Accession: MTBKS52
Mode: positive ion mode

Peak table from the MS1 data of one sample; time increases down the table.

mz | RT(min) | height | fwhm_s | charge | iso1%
110.522 | 9.78 | 6.9e0 | 4 | - | -
102.033 | 9.78 | 7.1e0 | 7 | - | -
109.520 | 9.80 | 5.1e0 | 6 | - | -
156.965 | 9.81 | 1.1e1 | 7 | - | -
117.960 | 9.81 | 1.0e1 | 2 | - | -
139.992 | 9.84 | 2.8e1 | 8 | - | -
130.009 | 9.84 | 1.1e1 | 4 | - | -
153.983 | 9.84 | 1.0e1 | 8 | - | -
160.974 | 9.84 | 6.1e0 | 4 | - | -
114.074 | 9.84 | 5.9e0 | 4 | - | -
115.964 | 9.85 | 1.9e1 | 13 | - | -
111.518 | 9.85 | 1.7e1 | 11 | - | -
351.265 | 9.85 | 7.1e0 | 4 | - | -
145.933 | 9.87 | 1.3e1 | 6 | - | -
100.009 | 9.88 | 6.1e0 | 4 | - | -
141.961 | 9.89 | 3.8e1 | 9 | - | -
153.988 | 9.89 | 8.1e0 | 6 | - | -
165.993 | 9.89 | 8.1e0 | 3 | - | -
111.114 | 9.89 | 4.6e0 | 4 | - | -
199.986 | 9.91 | 7.3e0 | 3 | - | -
301.912 | 9.91 | 5.1e0 | 2 | - | -
139.985 | 9.92 | 2.1e1 | 5 | - | -
158.001 | 9.92 | 1.5e1 | 10 | - | -
130.006 | 9.92 | 8.5e0 | 4 | - | -
140.998 | 9.93 | 1.2e1 | 9 | - | -
415.212 | 9.94 | 2.9e1 | 4 | - | -
102.092 | 9.95 | 4.2e0 | 5 | - | -
171.993 | 9.96 | 1.0e1 | 7 | - | -
131.975 | 9.97 | 5.1e0 | 5 | - | -
111.519 | 9.98 | 1.7e1 | 9 | - | -
432.252 | 9.98 | 6.1e0 | 5 | - | -
415.222 | 9.99 | 2.5e1 | 5 | - | -
112.519 | 9.99 | 1.4e1 | 3 | - | -
183.082 | 10.00 | 1.1e1 | 4 | - | -
100.015 | 10.00 | 8.1e0 | 3 | - | -
129.956 | 10.00 | 5.1e0 | 4 | - | -
186.957 | 10.00 | 4.4e1 | 5 | - | -
115.964 | 10.00 | 1.5e1 | 2 | - | -
114.972 | 10.00 | 9.8e0 | 3 | - | -
241.885 | 10.01 | 1.7e1 | 8 | - | -
223.989 | 10.01 | 7.7e0 | 4 | - | -
169.979 | 10.03 | 1.9e1 | 11 | - | -
112.960 | 10.03 | 1.8e1 | 5 | - | -
113.013 | 10.04 | 1.2e1 | 4 | - | -
154.991 | 10.05 | 1.6e1 | 7 | - | -
114.977 | 10.05 | 6.1e0 | 5 | - | -
100.509 | 10.06 | 3.2e1 | 15 | - | -
184.984 | 10.06 | 2.2e1 | 4 | - | -
139.986 | 10.07 | 1.9e1 | 6 | - | -
446.263 | 10.07 | 1.1e1 | 4 | - | -
143.961 | 10.08 | 2.0e1 | 19 | - | -
415.220 | 10.08 | 1.9e1 | 5 | - | -
258.893 | 10.08 | 1.2e1 | 2 | - | -
135.111 | 10.09 | 1.0e1 | 3 | - | -
141.003 | 10.10 | 8.1e0 | 3 | - | -
114.968 | 10.10 | 8.1e0 | 5 | - | -
112.520 | 10.12 | 1.3e1 | 5 | - | -
204.965 | 10.13 | 6.1e0 | 4 | - | -
186.958 | 10.14 | 4.7e1 | 9 | - | -
135.118 | 10.14 | 1.9e1 | 7 | - | -
297.241 | 10.14 | 6.1e0 | 4 | - | -
111.523 | 10.15 | 1.6e1 | 4 | - | -
113.014 | 10.15 | 8.1e0 | 6 | - | -
337.240 | 10.16 | 2.6e1 | 11 | - | -
142.987 | 10.16 | 9.1e0 | 3 | - | -
171.155 | 10.16 | 4.9e0 | 7 | - | -
779.307 | 10.16 | 5.1e0 | 4 | - | -
360.313 | 10.17 | 2.9e1 | 11 | - | -
261.223 | 10.17 | 2.4e1 | 11 | - | -
705.805 | 10.17 | 6.6e0 | 4 | - | -
102.013 | 10.17 | 5.1e0 | 5 | - | -
366.152 | 10.18 | 2.7e1 | 4 | - | -
515.335 | 10.19 | 1.8e1 | 3 | - | -
100.010 | 10.19 | 9.8e0 | 4 | - | -
346.300 | 10.20 | 4.6e1 | 14 | - | -
731.304 | 10.20 | 3.4e1 | 7 | - | -
677.377 | 10.20 | 2.0e1 | 5 | - | -
678.395 | 10.20 | 1.1e1 | 4 | - | -
165.990 | 10.20 | 7.1e0 | 5 | - | -
160.969 | 10.20 | 6.1e0 | 4 | - | -
107.081 | 10.20 | 4.1e0 | 4 | - | -
354.272 | 10.21 | 3.3e1 | 9 | - | -
415.215 | 10.21 | 2.8e1 | 11 | - | -
571.250 | 10.21 | 1.2e1 | 3 | - | -
243.880 | 10.21 | 7.1e0 | 5 | - | -
354.278 | 10.22 | 3.7e1 | 6 | - | -
191.184 | 10.22 | 1.4e1 | 5 | - | -
112.957 | 10.22 | 1.1e1 | 5 | - | -
660.368 | 10.22 | 2.2e1 | 5 | - | -
111.518 | 10.22 | 1.7e1 | 6 | - | -
446.260 | 10.22 | 1.6e1 | 4 | - | -
111.983 | 10.23 | 1.5e1 | 4 | - | -
569.249 | 10.24 | 9.1e0 | 4 | - | -
366.651 | 10.25 | 1.4e1 | 3 | - | -
154.991 | 10.26 | 1.9e1 | 4 | - | -
135.120 | 10.26 | 1.3e1 | 7 | - | -
258.887 | 10.26 | 1.1e1 | 5 | - | -
147.974 | 10.26 | 6.6e0 | 6 | - | -
365.632 | 10.26 | 5.1e0 | 5 | - | -
335.267 | 10.27 | 2.2e1 | 9 | - | -
404.335 | 10.27 | 3.3e1 | 3 | - | -
111.988 | 10.29 | 1.7e1 | 3 | - | -
100.009 | 10.29 | 9.1e0 | 5 | - | -
659.366 | 10.30 | 4.1e1 | 8 | - | -
381.273 | 10.30 | 2.6e1 | 4 | - | -
139.988 | 10.30 | 2.5e1 | 4 | - | -
110.520 | 10.30 | 9.1e0 | 2 | - | -
151.099 | 10.30 | 9.1e0 | 4 | - | -
112.517 | 10.31 | 1.4e1 | 11 | - | -
452.245 | 10.31 | 7.1e0 | 5 | - | -
677.385 | 10.32 | 1.1e1 | 4 | - | -
145.956 | 10.32 | 1.0e1 | 4 | - | -
615.285 | 10.33 | 4.1e0 | 4 | - | -
140.966 | 10.33 | 5.1e0 | 5 | - | -
113.014 | 10.35 | 1.4e1 | 6 | - | -
149.135 | 10.36 | 1.1e1 | 3 | - | -
258.882 | 10.37 | 1.0e1 | 5 | - | -
138.983 | 10.37 | 5.3e0 | 4 | - | -
337.232 | 10.38 | 2.0e1 | 5 | - | -
520.532 | 10.38 | 5.1e0 | 3 | - | -
313.908 | 10.38 | 5.1e0 | 3 | - | -
660.358 | 10.38 | 1.2e1 | 8 | - | -
139.986 | 10.39 | 2.4e1 | 5 | - | -
154.994 | 10.39 | 1.8e1 | 5 | - | -
158.000 | 10.39 | 1.3e1 | 4 | - | -
140.997 | 10.40 | 1.9e1 | 5 | - | -
115.970 | 10.40 | 1.6e1 | 6 | - | -
376.307 | 10.41 | 1.2e1 | 9 | - | -
347.310 | 10.41 | 6.1e0 | 4 | - | -
137.984 | 10.41 | 5.9e0 | 3 | - | -
366.150 | 10.42 | 3.1e1 | 7 | - | -
101.076 | 10.44 | 8.9e0 | 4 | - | -
661.371 | 10.44 | 5.1e0 | 4 | - | -
734.268 | 10.44 | 5.1e0 | 5 | - | -
143.963 | 10.44 | 1.9e1 | 3 | - | -
112.957 | 10.44 | 1.4e1 | 8 | - | -
102.130 | 10.44 | 4.1e0 | 7 | - | -
696.390 | 10.45 | 2.1e1 | 6 | - | -
569.239 | 10.45 | 1.6e1 | 5 | - | -
571.235 | 10.45 | 1.4e1 | 6 | - | -
286.128 | 10.45 | 9.1e0 | 4 | - | -
732.309 | 10.46 | 3.0e1 | 11 | - | -
184.986 | 10.46 | 2.5e1 | 6 | - | -
404.344 | 10.47 | 2.2e1 | 4 | - | -
358.155 | 10.47 | 1.2e1 | 6 | - | -
516.305 | 10.47 | 8.1e0 | 4 | - | -
595.287 | 10.48 | 1.3e1 | 4 | - | -
113.018 | 10.48 | 1.2e1 | 12 | - | -
368.150 | 10.49 | 3.1e1 | 11 | - | -
515.331 | 10.49 | 3.0e1 | 6 | - | -
701.340 | 10.49 | 2.5e1 | 5 | - | -
728.298 | 10.49 | 1.1e1 | 7 | - | -
101.066 | 10.49 | 6.1e0 | 4 | - | -
140.992 | 10.49 | 1.3e1 | 4 | - | -
145.927 | 10.49 | 9.1e0 | 6 | - | -
453.252 | 10.49 | 6.1e0 | 3 | - | -
366.154 | 10.50 | 2.5e1 | 5 | - | -
112.517 | 10.52 | 1.5e1 | 16 | - | -
651.235 | 10.52 | 7.1e0 | 5 | - | -
355.274 | 10.53 | 1.2e1 | 4 | - | -
243.893 | 10.53 | 6.1e0 | 3 | - | -
110.516 | 10.53 | 6.0e0 | 4 | - | -
128.956 | 10.54 | 4.7e1 | 6 | - | -
117.967 | 10.54 | 1.0e1 | 5 | - | -
144.980 | 10.54 | 8.1e0 | 5 | - | -
577.289 | 10.54 | 5.8e0 | 2 | - | -
111.981 | 10.55 | 1.7e1 | 2 | - | -
143.959 | 10.55 | 1.8e1 | 3 | - | -
241.881 | 10.55 | 1.7e1 | 7 | - | -
112.953 | 10.55 | 7.1e0 | 5 | - | -
404.341 | 10.56 | 1.8e1 | 3 | - | -
115.966 | 10.57 | 2.0e1 | 9 | - | -
159.970 | 10.57 | 1.0e1 | 3 | - | -
158.005 | 10.58 | 1.9e1 | 8 | - | -
261.220 | 10.59 | 1.9e1 | 3 | - | -
275.205 | 10.60 | 1.6e1 | 6 | - | -
101.507 | 10.60 | 5.1e0 | 5 | - | -
141.963 | 10.60 | 4.7e1 | 9 | - | -
112.962 | 10.61 | 1.1e1 | 7 | - | -
117.961 | 10.61 | 9.1e0 | 7 | - | -
695.418 | 10.62 | 2.4e1 | 6 | - | -
458.250 | 10.62 | 5.1e0 | 4 | - | -
113.018 | 10.63 | 1.4e1 | 6 | - | -
731.301 | 10.64 | 3.0e1 | 5 | - | -
100.510 | 10.65 | 3.4e1 | 31 | - | -
492.282 | 10.65 | 2.7e1 | 6 | - | -
182.983 | 10.65 | 1.9e1 | 5 | - | -
241.888 | 10.65 | 1.7e1 | 7 | - | -
130.969 | 10.65 | 3.6e1 | 21 | - | -
138.984 | 10.66 | 6.1e0 | 6 | - | -
492.273 | 10.68 | 2.6e1 | 3 | - | -
261.224 | 10.68 | 2.4e1 | 4 | - | -
236.934 | 10.68 | 5.1e0 | 5 | - | -
115.965 | 10.69 | 2.2e1 | 9 | - | -
659.368 | 10.69 | 1.3e1 | 2 | - | -
102.133 | 10.69 | 5.1e0 | 6 | - | -
114.975 | 10.70 | 8.1e0 | 3 | - | -
101.068 | 10.70 | 6.1e0 | 7 | - | -
700.355 | 10.71 | 1.6e1 | 5 | - | -
677.351 | 10.71 | 7.1e0 | 4 | - | -
128.953 | 10.71 | 3.1e1 | 12 | - | -
515.306 | 10.71 | 1.0e1 | 4 | - | -
110.972 | 10.71 | 6.1e0 | 5 | - | -
111.984 | 10.72 | 1.4e1 | 6 | - | -
335.255 | 10.74 | 2.5e1 | 6 | - | -
165.983 | 10.74 | 7.1e0 | 5 | - | -
126.957 | 10.74 | 5.3e0 | 3 | - | -
112.964 | 10.75 | 9.4e0 | 5 | - | -
731.292 | 10.76 | 2.9e1 | 10 | - | -
130.010 | 10.76 | 1.0e1 | 6 | - | -
100.012 | 10.76 | 9.1e0 | 9 | - | -
125.969 | 10.76 | 4.1e0 | 3 | - | -
695.414 | 10.77 | 2.4e1 | 5 | - | -
497.318 | 10.77 | 1.5e1 | 5 | - | -
117.961 | 10.77 | 1.0e1 | 5 | - | -
469.133 | 10.77 | 5.1e0 | 5 | - | -
261.220 | 10.78 | 2.2e1 | 7 | - | -
696.394 | 10.78 | 6.5e0 | 3 | - | -
618.247 | 10.78 | 5.1e0 | 3 | - | -
139.992 | 10.79 | 3.2e1 | 7 | - | -
367.156 | 10.79 | 3.0e1 | 3 | - | -
111.980 | 10.79 | 1.1e1 | 6 | - | -
143.961 | 10.81 | 2.5e1 | 10 | - | -
141.959 | 10.82 | 3.7e1 | 11 | - | -
577.270 | 10.82 | 2.2e1 | 11 | - | -
113.018 | 10.82 | 1.5e1 | 11 | - | -
101.507 | 10.82 | 9.1e0 | 3 | - | -
279.226 | 10.83 | 9.1e0 | 5 | - | -
114.972 | 10.83 | 8.1e0 | 6 | - | -
477.276 | 10.84 | 2.0e1 | 4 | - | -
102.038 | 10.85 | 5.5e0 | 5 | - | -
112.521 | 10.86 | 1.7e1 | 4 | - | -
159.972 | 10.87 | 1.1e1 | 5 | - | -
275.209 | 10.87 | 8.1e0 | 6 | - | -
331.146 | 10.87 | 7.1e0 | 5 | - | -
124.959 | 10.87 | 6.1e0 | 8 | - | -
117.960 | 10.88 | 1.4e1 | 3 | - | -
111.980 | 10.88 | 1.3e1 | 3 | - | -
303.875 | 10.88 | 5.1e0 | 5 | - | -
112.959 | 10.89 | 1.1e1 | 5 | - | -
110.019 | 10.91 | 3.6e1 | 104 | - | -
520.297 | 10.91 | 2.5e1 | 4 | - | -
101.075 | 10.91 | 1.0e1 | 3 | - | -
126.957 | 10.91 | 6.1e0 | 3 | - | -
128.954 | 10.92 | 3.6e1 | 10 | - | -
140.955 | 10.92 | 7.1e0 | 3 | - | -
182.190 | 10.93 | 5.1e0 | 5 | - | -
561.185 | 10.94 | 1.2e1 | 4 | - | -
114.969 | 10.94 | 6.4e0 | 8 | - | -
432.888 | 10.94 | 5.1e0 | 4 | - | -
139.987 | 10.95 | 3.2e1 | 9 | - | -
527.238 | 10.95 | 2.5e1 | 6 | - | -
467.099 | 10.96 | 8.9e0 | 3 | - | -
100.014 | 10.96 | 7.1e0 | 3 | - | -
146.987 | 10.96 | 5.1e0 | 6 | - | -
487.243 | 10.97 | 4.6e1 | 4 | - | -
112.519 | 10.97 | 1.7e1 | 10 | - | -
506.277 | 10.98 | 2.3e1 | 6 | - | -
130.005 | 10.98 | 8.1e0 | 5 | - | -
520.270 | 10.99 | 1.6e1 | 4 | - | -
303.886 | 10.99 | 7.1e0 | 5 | - | -
124.949 | 10.99 | 5.1e0 | 4 | - | -
469.235 | 11.00 | 2.5e1 | 4 | - | -
113.018 | 11.00 | 1.6e1 | 4 | - | -
112.955 | 11.00 | 1.3e1 | 3 | - | -
141.960 | 11.02 | 4.2e1 | 3 | - | -
158.006 | 11.02 | 1.5e1 | 5 | - | -
488.251 | 11.03 | 1.5e1 | 5 | - | -
334.246 | 11.04 | 4.1e1 | 5 | - | -
101.511 | 11.04 | 6.1e0 | 7 | - | -
1009.475 | 11.04 | 4.3e0 | 4 | - | -
169.980 | 11.04 | 1.0e1 | 3 | - | -
633.196 | 11.04 | 7.1e0 | 2 | - | -
113.965 | 11.05 | 4.4e1 | 5 | - | -
300.982 | 11.06 | 6.1e0 | 5 | - | -
141.963 | 11.07 | 3.6e1 | 3 | - | -
101.004 | 11.07 | 4.1e0 | 5 | - | -
158.001 | 11.08 | 1.7e1 | 11 | - | -
112.959 | 11.08 | 1.2e1 | 4 | - | -
139.991 | 11.09 | 2.8e1 | 13 | - | -
337.280 | 11.09 | 2.2e1 | 5 | - | -
111.519 | 11.09 | 2.0e1 | 7 | - | -
101.072 | 11.09 | 1.0e1 | 6 | - | -
110.521 | 11.10 | 8.1e0 | 3 | - | -
542.323 | 11.10 | 6.1e0 | 7 | - | -
130.969 | 11.11 | 2.4e1 | 15 | - | -
558.175 | 11.11 | 1.6e1 | 4 | - | -
288.630 | 11.11 | 8.1e0 | 8 | - | -
102.127 | 11.11 | 7.1e0 | 7 | - | -
479.301 | 11.12 | 4.4e1 | 7 | - | -
619.246 | 11.12 | 1.0e1 | 4 | - | -
562.286 | 11.12 | 7.1e0 | 3 | - | -
452.244 | 11.13 | 2.8e1 | 6 | - | -
102.035 | 11.13 | 5.1e0 | 4 | - | -
580.281 | 11.14 | 3.7e1 | 10 | 1 | 51
140.998 | 11.14 | 1.4e1 | 3 | - | -
115.964 | 11.15 | 2.0e1 | 7 | - | -
637.213 | 11.15 | 1.4e1 | 4 | - | -
505.256 | 11.15 | 3.7e1 | 3 | - | -
111.522 | 11.15 | 2.6e1 | 12 | - | -
112.518 | 11.15 | 1.7e1 | 4 | - | -
259.198 | 11.15 | 5.1e0 | 3 | - | -
634.200 | 11.16 | 1.2e1 | 7 | - | -
288.630 | 11.16 | 8.1e0 | 8 | - | -
471.157 | 11.17 | 8.1e0 | 2 | - | -
537.304 | 11.20 | 1.9e1 | 4 | - | -
124.956 | 11.20 | 5.1e0 | 5 | - | -
412.209 | 11.21 | 1.4e1 | 6 | - | -
100.011 | 11.21 | 1.0e1 | 4 | - | -
355.290 | 11.22 | 1.0e1 | 5 | - | -
143.962 | 11.23 | 2.3e1 | 9 | - | -
154.996 | 11.23 | 1.5e1 | 5 | - | -
101.076 | 11.23 | 8.1e0 | 3 | - | -
113.014 | 11.24 | 2.0e1 | 16 | - | -
101.011 | 11.24 | 7.0e0 | 4 | - | -
354.272 | 11.25 | 1.9e1 | 4 | - | -
165.991 | 11.25 | 9.1e0 | 5 | - | -
184.988 | 11.26 | 3.0e1 | 7 | - | -
113.017 | 11.26 | 1.3e1 | 7 | - | -
101.071 | 11.26 | 1.3e1 | 7 | - | -
461.181 | 11.26 | 8.4e0 | 3 | - | -
144.984 | 11.26 | 8.1e0 | 3 | - | -
535.209 | 11.26 | 7.4e0 | 4 | - | -
115.964 | 11.26 | 2.2e1 | 3 | - | -
130.011 | 11.27 | 8.3e0 | 3 | - | -
112.959 | 11.28 | 1.1e1 | 6 | - | -
114.972 | 11.28 | 9.7e0 | 3 | - | -
568.235 | 11.29 | 9.1e0 | 5 | - | -
1009.515 | 11.30 | 1.7e1 | 2 | - | -
600.189 | 11.30 | 1.0e1 | 5 | - | -
117.960 | 11.30 | 8.1e0 | 4 | - | -
1012.538 | 11.30 | 5.9e0 | 3 | - | -
115.966 | 11.31 | 3.0e1 | 13 | - | -
559.179 | 11.31 | 2.4e1 | 3 | - | -
982.547 | 11.31 | 1.3e1 | 4 | - | -
302.977 | 11.31 | 9.3e0 | 6 | - | -
581.292 | 11.31 | 1.1e1 | 5 | - | -
635.201 | 11.32 | 2.6e1 | 7 | - | -
128.954 | 11.32 | 2.4e1 | 11 | - | -
125.966 | 11.32 | 4.1e0 | 4 | - | -
507.274 | 11.33 | 4.1e1 | 7 | - | -
528.240 | 11.33 | 1.0e1 | 3 | - | -
282.091 | 11.33 | 6.1e0 | 4 | - | -
392.183 | 11.34 | 1.0e1 | 5 | - | -
558.176 | 11.35 | 3.4e1 | 5 | - | -
154.975 | 11.35 | 1.3e1 | 6 | - | -
186.958 | 11.36 | 3.3e1 | 8 | - | -
287.632 | 11.36 | 2.4e1 | 3 | - | -
141.967 | 11.37 | 4.4e1 | 2 | - | -
982.573 | 11.37 | 9.1e0 | 4 | - | -
157.998 | 11.37 | 1.0e1 | 6 | - | -
102.129 | 11.37 | 6.1e0 | 4 | - | -
130.966 | 11.38 | 2.7e1 | 9 | - | -
1026.608 | 11.38 | 4.2e0 | 5 | - | -
111.520 | 11.39 | 2.9e1 | 11 | - | -
337.273 | 11.39 | 2.8e1 | 10 | - | -
117.951 | 11.39 | 8.1e0 | 3 | - | -
128.951 | 11.40 | 2.7e1 | 3 | - | -
111.980 | 11.40 | 1.7e1 | 5 | - | -
139.991 | 11.41 | 3.3e1 | 14 | - | -
619.261 | 11.41 | 3.1e1 | 5 | - | -
110.016 | 11.41 | 2.3e1 | 7 | - | -
240.095 | 11.41 | 1.2e1 | 5 | - | -
403.159 | 11.41 | 6.8e0 | 5 | - | -
186.964 | 11.42 | 4.2e1 | 6 | - | -
130.003 | 11.42 | 6.1e0 | 5 | - | -
1067.426 | 11.42 | 5.1e0 | 4 | - | -
559.189 | 11.42 | 1.2e1 | 3 | - | -
506.265 | 11.42 | 1.2e1 | 7 | - | -
101.076 | 11.42 | 1.1e1 | 5 | - | -
507.266 | 11.43 | 3.4e1 | 5 | - | -
633.213 | 11.43 | 3.2e1 | 6 | - | -
529.257 | 11.43 | 1.7e1 | 4 | - | -
311.041 | 11.43 | 6.1e0 | 4 | - | -
635.202 | 11.44 | 3.7e1 | 5 | 1 | 38
171.998 | 11.44 | 6.9e0 | 4 | - | -
610.243 | 11.45 | 8.1e0 | 4 | - | -
497.309 | 11.46 | 2.2e1 | 6 | - | -
240.102 | 11.46 | 1.5e1 | 2 | - | -
560.375 | 11.47 | 2.3e1 | 4 | - | -
568.226 | 11.47 | 2.2e1 | 9 | - | -
287.121 | 11.47 | 1.1e1 | 6 | - | -
154.968 | 11.47 | 9.9e0 | 4 | - | -
523.100 | 11.47 | 7.1e0 | 5 | - | -
102.034 | 11.47 | 4.3e0 | 4 | - | -
532.342 | 11.48 | 3.8e1 | 5 | - | -
140.955 | 11.48 | 7.3e0 | 7 | - | -
156.989 | 11.48 | 7.1e0 | 3 | - | -
354.268 | 11.48 | 3.5e1 | 5 | - | -
128.952 | 11.48 | 2.9e1 | 3 | - | -
617.245 | 11.48 | 1.0e1 | 9 | - | -
130.969 | 11.49 | 1.9e1 | 4 | - | -
241.885 | 11.49 | 1.9e1 | 5 | - | -
334.242 | 11.50 | 1.7e1 | 10 | - | -
286.119 | 11.50 | 1.1e1 | 5 | - | -
112.960 | 11.50 | 9.9e0 | 6 | - | -
100.012 | 11.50 | 9.1e0 | 5 | - | -
337.274 | 11.51 | 4.8e1 | 3 | - | -
261.221 | 11.51 | 3.0e1 | 4 | - | -
143.960 | 11.51 | 2.8e1 | 18 | - | -
